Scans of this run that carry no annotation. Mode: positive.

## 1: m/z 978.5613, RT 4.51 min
229.152:12 326.206:100 327.208:18 340.161:17 453.243:26 454.254:8 622.271:8 635.350:16 636.338:11 650.291:13 653.365:54 654.358:21 778.443:12 779.447:9 860.410:10 975.473:18 976.483:18 978.561:24

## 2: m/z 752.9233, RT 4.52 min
215.139:100 226.116:34 229.156:14 230.111:15 244.130:12 308.196:11 316.187:17 340.160:32 341.163:12 409.245:14 453.249:23 454.245:10 537.298:12 540.278:9 638.352:25 639.351:12 653.360:21 654.365:11

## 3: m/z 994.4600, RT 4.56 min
233.128:24 261.123:64 279.135:11 358.138:16 359.122:13 376.185:100 377.189:21 489.269:24 505.201:20 506.193:30 591.277:23 601.261:16 618.287:35 619.274:61 620.277:18 879.386:22 880.393:10 994.451:48

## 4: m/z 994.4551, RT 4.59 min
233.126:31 261.124:48 358.134:18 359.120:20 376.187:100 377.190:27 489.272:18 505.205:22 506.190:20 573.270:10 591.278:14 601.263:15 618.287:31 619.280:60 620.275:17 879.393:19 880.398:10 994.459:45

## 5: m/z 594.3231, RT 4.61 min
155.080:2 317.151:3 334.176:13 337.222:2 435.238:3 436.238:2 481.243:47 482.247:14 594.327:100

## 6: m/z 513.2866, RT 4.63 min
120.079:24 126.053:8 171.147:27 195.111:19 199.141:7 217.131:30 227.101:7 245.114:100 246.120:11 342.180:46 343.181:11 355.159:7 358.208:13 427.267:19 455.263:36 456.269:13 472.291:20 486.271:9

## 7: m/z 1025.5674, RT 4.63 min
245.112:5 342.178:8 355.164:6 373.170:5 455.264:12 583.324:31 584.327:11 653.399:9 654.405:5 781.459:40 782.459:17 783.461:6 827.428:100 828.432:42 829.435:13 1025.561:76

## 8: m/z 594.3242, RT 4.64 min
120.081:2 136.075:3 217.136:3 229.149:3 317.143:3 334.174:10 337.225:2 365.215:3 435.241:5 438.186:2 481.240:49 482.241:11 594.327:100

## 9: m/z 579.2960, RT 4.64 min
120.079:6 141.101:11 167.083:12 167.117:7 169.094:6 185.089:15 207.112:8 212.103:14 229.153:100 230.155:19 235.106:12 256.130:9 309.142:17 332.157:7 401.178:9 470.207:7 534.221:30 535.211:8

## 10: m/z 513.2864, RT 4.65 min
120.079:25 126.054:12 167.117:12 171.148:30 195.112:16 199.143:9 217.134:35 227.101:8 245.116:100 246.120:15 342.181:54 343.185:11 358.214:9 427.271:20 455.265:40 456.275:8 472.289:12 486.273:9

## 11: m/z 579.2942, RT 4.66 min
120.079:8 167.081:17 169.094:11 185.091:7 207.110:12 212.102:11 229.153:100 230.157:12 235.107:9 238.120:10 256.127:10 309.141:12 326.203:9 375.199:6 401.185:7 516.208:10 534.217:21 535.217:8

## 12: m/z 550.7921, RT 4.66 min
133.059:10 136.073:22 155.079:28 183.149:27 213.085:21 217.132:32 230.112:100 231.117:9 235.141:15 240.171:9 245.124:19 252.133:23 337.222:46 338.220:11 365.218:30 366.224:7 399.202:10 400.206:7

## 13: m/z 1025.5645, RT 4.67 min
245.112:6 342.179:13 355.161:5 373.178:5 455.261:10 486.269:4 555.324:5 583.323:29 584.329:10 653.406:8 654.409:5 781.461:46 782.457:21 783.466:5 827.425:100 828.430:36 829.431:13 1025.565:68

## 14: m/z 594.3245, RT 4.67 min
116.069:3 136.075:3 183.148:4 215.136:3 229.154:4 230.110:4 235.142:4 252.134:3 318.128:6 334.171:7 337.221:3 338.222:4 365.173:3 481.243:61 482.244:13 594.325:100

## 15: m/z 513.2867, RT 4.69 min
120.081:31 126.053:12 171.147:33 195.113:12 199.145:9 214.134:11 217.131:39 218.142:9 245.115:100 246.119:13 342.180:63 358.213:19 427.270:16 428.272:9 455.267:26 456.261:15 472.290:24 486.275:9

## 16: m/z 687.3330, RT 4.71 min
167.081:10 183.148:4 184.108:6 185.091:7 189.086:8 195.077:5 212.102:23 217.081:30 229.154:100 230.158:12 288.120:8 309.146:7 314.148:5 440.250:16 516.207:7 534.219:21 535.219:6 647.304:7

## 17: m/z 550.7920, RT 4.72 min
136.075:43 155.081:41 183.149:22 211.143:21 213.088:27 217.131:31 229.154:38 230.112:100 231.114:17 235.142:19 240.174:11 245.127:20 252.134:18 263.138:13 337.222:52 338.229:11 365.216:23 399.205:10

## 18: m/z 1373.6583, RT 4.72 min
212.103:12 229.154:25 440.250:51 441.254:15 534.218:10 553.334:7 601.264:4 647.301:8 821.331:12 906.402:6 916.405:15 917.410:6 934.417:62 935.416:31 936.418:9 1086.540:6 1145.516:10 1373.658:100

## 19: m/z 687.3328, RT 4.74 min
167.081:12 171.074:6 184.107:7 185.092:8 189.086:9 212.103:22 217.080:26 229.154:100 230.157:15 288.118:8 309.146:11 314.151:6 419.193:5 440.249:14 516.210:5 534.221:22 535.223:6 647.305:6

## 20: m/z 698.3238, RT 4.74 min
157.097:6 167.079:12 183.148:6 184.108:5 185.089:9 189.085:8 212.103:8 217.081:41 218.086:7 229.154:100 230.157:9 288.118:12 309.144:9 440.254:16 534.225:10 554.759:6 555.269:11 647.305:6

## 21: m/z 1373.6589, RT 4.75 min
212.101:17 213.110:10 229.155:52 440.249:88 441.253:9 472.212:9 516.215:12 534.224:17 553.334:13 647.312:12 821.333:15 916.412:18 934.410:75 935.415:48 936.410:13 1086.558:9 1145.510:9 1373.668:100

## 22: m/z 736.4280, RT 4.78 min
200.143:10 201.121:6 213.122:100 214.128:16 217.080:6 217.132:11 229.152:10 230.111:7 230.157:7 245.126:6 312.187:8 326.209:6 340.141:6 360.192:7 459.202:6 622.032:8 638.347:10 640.210:6

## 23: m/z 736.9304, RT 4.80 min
136.077:5 169.129:6 197.127:6 200.136:6 213.121:100 214.129:6 217.136:8 228.135:6 229.150:12 244.129:7 245.136:7 296.188:5 325.188:6 360.189:10 394.163:5 621.342:5 622.025:4 638.347:10

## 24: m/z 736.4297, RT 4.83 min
116.066:9 200.140:13 213.123:100 214.126:10 217.131:11 228.132:7 229.149:7 230.111:8 245.125:10 263.139:7 264.138:5 308.200:7 326.205:10 491.256:6 609.335:6 620.342:7 638.346:8 639.353:5

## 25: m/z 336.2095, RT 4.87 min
86.097:6 103.055:11 120.079:100 121.083:11 126.054:15 167.117:20 169.131:9 171.148:45 172.151:6 180.098:7 182.119:9 195.113:30 197.130:6 199.142:30 217.133:34 218.138:8 245.129:13 279.171:9

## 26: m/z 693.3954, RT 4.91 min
155.084:3 203.067:2 217.122:3 229.158:3 244.135:3 263.136:3 415.233:2 433.234:7 462.715:3 534.308:5 535.292:3 562.298:4 580.313:40 581.314:13 582.327:3 622.028:3 642.262:2 693.399:100

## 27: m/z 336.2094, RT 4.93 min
98.061:6 103.053:20 120.080:100 126.054:14 135.105:10 167.117:20 169.130:15 171.150:31 182.119:9 195.113:28 196.120:11 197.126:23 199.147:7 217.135:30 218.136:6 245.128:19 279.167:8 296.194:8

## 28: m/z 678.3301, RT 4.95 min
157.099:12 167.078:28 185.093:12 199.068:24 211.141:12 212.101:22 213.120:15 229.156:100 230.156:17 309.147:13 314.153:12 339.166:9 350.140:14 437.161:11 440.243:15 534.218:23 619.315:16 647.308:21

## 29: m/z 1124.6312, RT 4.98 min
342.179:7 344.182:6 455.264:8 456.268:5 472.239:10 486.281:4 555.319:5 583.322:35 584.325:10 653.403:6 682.398:7 781.457:54 782.462:24 926.411:6 926.499:100 927.497:46 928.506:15 1124.633:85

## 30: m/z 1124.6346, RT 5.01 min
342.184:13 344.183:19 345.186:7 454.229:6 455.269:11 472.234:8 583.324:51 584.325:17 653.405:11 682.394:7 781.463:67 782.463:33 783.466:7 827.432:6 926.501:100 927.505:53 928.510:21 1124.631:96

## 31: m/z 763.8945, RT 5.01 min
147.079:12 173.128:7 183.150:7 211.140:8 217.132:15 227.103:8 230.113:7 235.144:7 240.168:6 244.128:100 245.132:27 252.129:7 263.140:13 337.224:10 357.215:9 360.190:14 365.216:17 656.322:17

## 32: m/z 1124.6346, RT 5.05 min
215.137:12 244.128:9 245.127:10 344.179:10 455.258:25 472.236:15 473.305:10 583.329:44 584.317:18 653.397:15 654.409:18 781.466:43 782.470:11 783.456:13 926.490:100 927.504:78 928.500:12 1124.633:99

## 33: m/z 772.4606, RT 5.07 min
173.128:7 195.107:12 201.121:20 211.139:7 215.135:8 229.155:12 244.125:34 245.126:15 316.131:6 342.193:7 360.191:9 365.212:7 376.221:14 395.268:8 473.276:100 474.276:29 554.331:6 686.300:6

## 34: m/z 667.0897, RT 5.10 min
473.275:17 622.028:100 623.034:16

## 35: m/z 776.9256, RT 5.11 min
169.132:9 197.131:13 227.095:7 230.112:23 245.112:100 246.122:9 296.193:12 298.173:8 342.183:8 395.265:10 397.243:7 427.277:9 455.266:9 583.323:26 608.341:7 707.407:15 725.425:13 726.419:13

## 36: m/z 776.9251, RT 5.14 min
169.134:11 197.126:11 230.110:10 245.113:100 246.118:10 296.197:20 331.159:11 342.177:6 395.262:8 397.247:7 455.268:18 555.331:7 583.322:43 584.327:10 707.410:8 708.396:6 725.422:20 726.424:8

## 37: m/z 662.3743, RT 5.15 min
181.093:12 245.112:100 246.119:20 296.197:10 298.171:19 342.183:18 346.212:10 369.249:10 397.243:33 455.272:14 456.268:13 472.290:10 496.310:16 497.308:15 583.331:24 584.325:10 602.024:12 622.030:25

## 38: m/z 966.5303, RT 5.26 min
84.044:6 211.141:9 263.142:6 317.086:5 326.168:7 326.215:6 342.176:8 360.189:100 361.191:30 381.210:10 381.246:6 459.261:7 508.280:23 509.284:5 607.340:9 621.342:7 705.860:5 964.019:6

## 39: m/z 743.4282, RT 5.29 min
126.028:6 133.090:6 187.105:19 227.101:7 231.117:11 233.127:100 261.125:60 279.127:6 344.190:7 360.188:6 372.196:11 376.185:29 420.231:7 441.252:14 469.245:13 604.313:10 622.020:9 632.308:15

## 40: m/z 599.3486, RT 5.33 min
119.081:16 120.078:19 169.134:16 195.111:13 197.127:27 217.135:23 230.114:33 245.130:22 279.167:21 280.171:13 298.171:19 331.160:29 342.180:13 376.222:31 377.220:14 395.263:12 473.276:100 474.276:35

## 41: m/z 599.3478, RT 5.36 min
119.079:22 120.079:20 169.130:52 195.111:25 197.128:48 217.134:44 230.113:50 245.125:34 279.169:42 296.197:31 298.174:26 331.158:20 360.188:20 376.220:33 377.226:16 395.266:22 473.274:100 474.275:36

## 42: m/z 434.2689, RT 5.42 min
120.079:8 167.117:5 169.132:15 171.044:61 172.049:6 181.063:7 184.139:5 197.127:42 198.130:6 199.074:100 200.076:18 294.180:8 296.197:48 342.183:6 367.271:5 393.255:6 395.264:13 396.265:5

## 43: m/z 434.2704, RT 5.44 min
169.132:47 171.044:65 172.042:13 181.065:16 184.138:11 197.127:91 199.074:97 200.074:22 279.169:12 294.190:9 296.196:100 297.202:13 298.202:9 365.252:8 367.268:15 393.246:17 395.265:68 396.267:17

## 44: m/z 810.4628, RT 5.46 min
126.052:9 167.115:6 195.113:11 212.147:6 230.114:6 263.136:28 325.187:6 341.178:6 344.182:6 360.190:100 361.192:34 468.242:7 492.279:7 537.302:7 638.341:14 677.334:7 700.883:6 790.329:6

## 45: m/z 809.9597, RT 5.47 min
129.108:6 169.133:7 200.118:6 200.140:11 244.126:10 263.140:19 344.181:6 360.192:100 361.200:20 444.706:6 450.243:7 502.250:6 520.288:6 537.315:6 620.332:10 644.014:10 656.681:6 727.403:7

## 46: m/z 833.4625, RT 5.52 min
213.157:8 230.114:6 242.158:5 244.120:5 245.126:8 342.188:5 376.219:12 473.278:100 474.277:27

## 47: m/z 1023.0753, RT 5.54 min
120.064:7 226.118:8 244.125:7 263.139:14 298.181:7 360.147:7 360.192:100 361.192:29 397.196:7 453.247:10 455.281:10 459.262:15 635.339:8 653.362:20 654.355:7 877.833:7 933.570:7 975.684:8

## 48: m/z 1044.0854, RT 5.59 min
245.113:100 246.118:24 342.180:7 355.151:7 356.148:9 373.172:8 455.266:11 456.292:6 472.290:7 583.325:39 584.322:17 827.427:50 828.437:23 829.442:10 830.432:9 866.478:9 1032.593:8 1032.665:7

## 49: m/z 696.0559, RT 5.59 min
181.094:11 195.113:15 197.127:14 200.139:42 245.113:100 246.115:15 342.179:42 358.214:12 395.265:13 455.265:24 472.291:15 473.278:13 555.320:11 583.321:24 584.331:12 622.023:14 638.354:17 639.352:11

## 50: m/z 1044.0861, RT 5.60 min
148.065:5 245.111:100 246.113:13 342.180:14 355.164:14 356.145:9 455.262:11 456.267:8 472.291:7 583.325:43 584.326:15 638.352:7 827.428:59 828.431:32 865.474:7 866.479:6 1032.609:15 1033.609:7

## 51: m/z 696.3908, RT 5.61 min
120.077:11 195.113:12 197.126:14 200.140:53 201.140:10 245.111:100 246.114:14 247.112:10 308.192:10 342.179:19 427.274:14 455.264:22 472.299:9 473.276:11 583.323:43 584.325:13 620.340:10 638.357:14

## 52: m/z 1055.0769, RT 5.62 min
200.136:16 245.112:100 297.209:9 308.198:14 325.192:10 355.162:9 473.282:10 583.326:29 584.326:13 818.958:10 827.424:54 828.438:23 849.422:9 932.514:10 941.005:26 941.525:24 942.021:23 1055.067:18

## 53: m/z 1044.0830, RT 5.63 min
245.113:100 246.118:11 342.182:7 355.161:8 373.173:7 427.272:6 455.261:5 472.297:5 555.329:4 583.328:27 584.326:10 638.346:4 827.432:35 828.425:10 829.438:8 865.481:7 1032.610:10 1033.611:4

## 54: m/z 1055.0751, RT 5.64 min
200.138:15 245.113:100 292.113:10 308.201:13 325.183:10 342.179:19 583.323:28 644.015:12 818.971:9 827.442:25 828.437:25 849.442:13 934.544:13 941.018:28 941.520:35 942.046:12 1032.626:15 1055.075:12

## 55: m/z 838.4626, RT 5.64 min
226.118:15 245.113:100 246.113:14 340.161:21 342.180:20 425.255:11 427.272:10 453.247:14 455.264:11 583.322:38 584.330:21 638.359:12 639.351:10 653.366:24 654.374:10 821.419:28 822.426:13 827.418:14

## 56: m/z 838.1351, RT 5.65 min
226.116:9 245.113:100 246.114:12 340.160:12 342.181:13 355.164:10 395.264:9 453.243:14 455.267:14 583.323:30 584.330:11 635.353:9 638.350:13 653.354:14 654.359:12 821.413:17 827.437:16 828.425:8

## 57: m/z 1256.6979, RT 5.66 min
245.115:91 342.181:10 373.171:14 455.268:14 505.234:11 537.309:11 583.318:48 584.320:16 635.353:15 636.352:11 638.363:9 653.366:70 654.381:10 655.368:11 827.424:100 828.430:46 926.504:11 1032.606:12

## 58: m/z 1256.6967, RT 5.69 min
245.112:81 246.119:8 342.183:10 356.153:12 455.264:14 472.301:8 583.322:33 584.326:23 635.364:12 638.347:12 653.358:43 654.368:17 827.431:100 828.436:44 829.443:16 926.506:12 1032.622:18 1033.630:15

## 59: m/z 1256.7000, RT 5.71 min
245.113:100 246.113:12 340.167:12 373.172:18 453.247:21 455.266:14 555.333:12 583.324:63 584.324:16 635.340:12 638.352:13 653.361:45 654.371:33 682.402:12 683.380:14 827.432:91 828.435:45 829.434:19

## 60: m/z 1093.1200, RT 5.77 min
199.106:11 227.105:19 229.117:18 245.107:11 326.171:8 344.140:12 344.182:100 345.181:24 455.267:11 537.307:9 583.323:28 584.307:8 682.389:8 926.499:52 927.514:29 928.500:8 1025.575:9 1033.637:9

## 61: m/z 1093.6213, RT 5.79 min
199.105:16 227.104:18 342.190:8 344.180:100 345.188:24 455.268:7 555.319:7 583.324:34 584.335:12 638.352:6 865.472:9 909.497:6 926.494:34 927.493:16 928.509:10 934.547:8 1032.588:6 1033.625:10

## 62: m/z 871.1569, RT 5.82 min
199.108:17 226.119:12 227.104:29 245.128:11 247.131:11 340.164:26 344.183:100 453.248:17 455.265:19 472.293:14 473.280:15 583.321:50 584.330:19 635.355:15 636.345:12 638.350:12 653.358:29 654.371:12

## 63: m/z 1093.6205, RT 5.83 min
227.103:32 228.104:10 229.123:15 230.116:7 247.132:8 342.179:9 344.183:100 345.186:24 454.229:11 455.266:12 472.242:14 473.281:8 555.331:8 583.329:29 584.326:8 926.499:52 927.500:27 1032.596:10

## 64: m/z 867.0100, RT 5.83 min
217.133:7 227.100:11 245.127:11 279.173:8 296.198:7 340.164:8 342.182:10 344.184:31 376.220:27 453.248:7 473.275:100 474.279:33 572.341:15 583.323:17 638.353:11 639.348:6 653.360:7 865.475:10

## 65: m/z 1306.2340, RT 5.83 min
199.105:9 227.101:11 344.181:100 345.184:11 453.244:15 454.251:10 472.235:10 583.327:24 584.325:9 635.351:8 636.338:10 653.363:34 654.364:15 926.501:67 927.502:36 928.520:20 1025.560:11 1032.593:12

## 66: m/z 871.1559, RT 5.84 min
197.125:14 199.105:17 226.117:15 227.101:44 340.162:35 342.182:16 344.181:100 345.187:18 453.240:27 455.265:17 473.277:29 474.274:13 555.337:14 583.322:62 584.329:17 620.342:19 638.351:21 653.357:39

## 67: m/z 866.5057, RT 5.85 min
126.054:5 227.112:5 245.125:8 314.188:4 342.181:14 344.183:11 360.185:6 376.219:11 473.273:100 474.277:27 537.312:6 559.277:5 572.341:7 583.322:6 620.347:5 638.351:10 639.360:4 653.368:5

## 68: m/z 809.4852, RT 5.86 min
120.079:8 183.149:5 211.145:4 217.133:5 230.109:5 245.132:11 314.186:5 342.188:9 360.199:5 376.222:19 409.240:5 473.275:100 474.277:32 475.285:8 638.351:5 644.021:7 723.435:4 751.435:7

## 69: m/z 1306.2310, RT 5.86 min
326.156:11 344.182:100 345.188:11 409.250:8 454.233:8 472.233:17 473.292:11 486.264:9 583.325:34 584.323:9 635.349:9 653.363:34 654.375:11 682.398:11 926.497:56 927.496:65 1032.572:8 1032.630:8

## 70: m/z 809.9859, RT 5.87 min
195.111:8 211.142:5 227.118:4 279.169:7 296.202:6 308.192:5 342.180:8 360.190:6 376.221:17 377.229:8 473.276:100 474.279:27 475.271:4 537.302:4 573.344:5 583.319:4 638.349:5 751.428:10

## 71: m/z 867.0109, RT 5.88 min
116.073:5 197.123:6 217.129:6 245.129:10 279.169:5 342.182:10 344.188:6 376.219:12 377.228:5 473.274:100 474.280:27 475.285:7 509.300:5 583.328:6 638.357:5

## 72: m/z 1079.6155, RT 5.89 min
227.104:5 377.229:5 409.215:4 473.274:100 474.277:25 508.265:10 572.341:9 607.348:16 607.426:5 644.016:4 828.437:5

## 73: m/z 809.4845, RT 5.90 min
126.053:4 183.148:6 195.112:6 212.146:4 217.132:6 245.118:6 279.170:4 342.183:11 360.191:11 376.227:22 377.228:5 473.276:100 474.275:24 475.274:6 620.351:4 638.354:4 724.459:4 751.439:10

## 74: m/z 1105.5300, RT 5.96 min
183.152:4 331.158:3 411.013:3 487.224:5 587.135:3 633.640:3 659.219:4 763.612:3 796.572:3 804.277:3 852.849:3 951.435:3 991.068:4 1043.178:4 1084.544:4 1085.556:5 1102.595:6 1105.534:100

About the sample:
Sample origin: Staphylococcus aureus
Mass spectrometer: impact
Study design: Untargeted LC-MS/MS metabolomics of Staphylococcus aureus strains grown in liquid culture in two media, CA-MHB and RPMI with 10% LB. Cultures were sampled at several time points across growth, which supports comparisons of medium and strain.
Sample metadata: method: positive polarity, MS2; strain: LAC; time: 3.5 h; medium: RPMI + 10% LB
Dataset: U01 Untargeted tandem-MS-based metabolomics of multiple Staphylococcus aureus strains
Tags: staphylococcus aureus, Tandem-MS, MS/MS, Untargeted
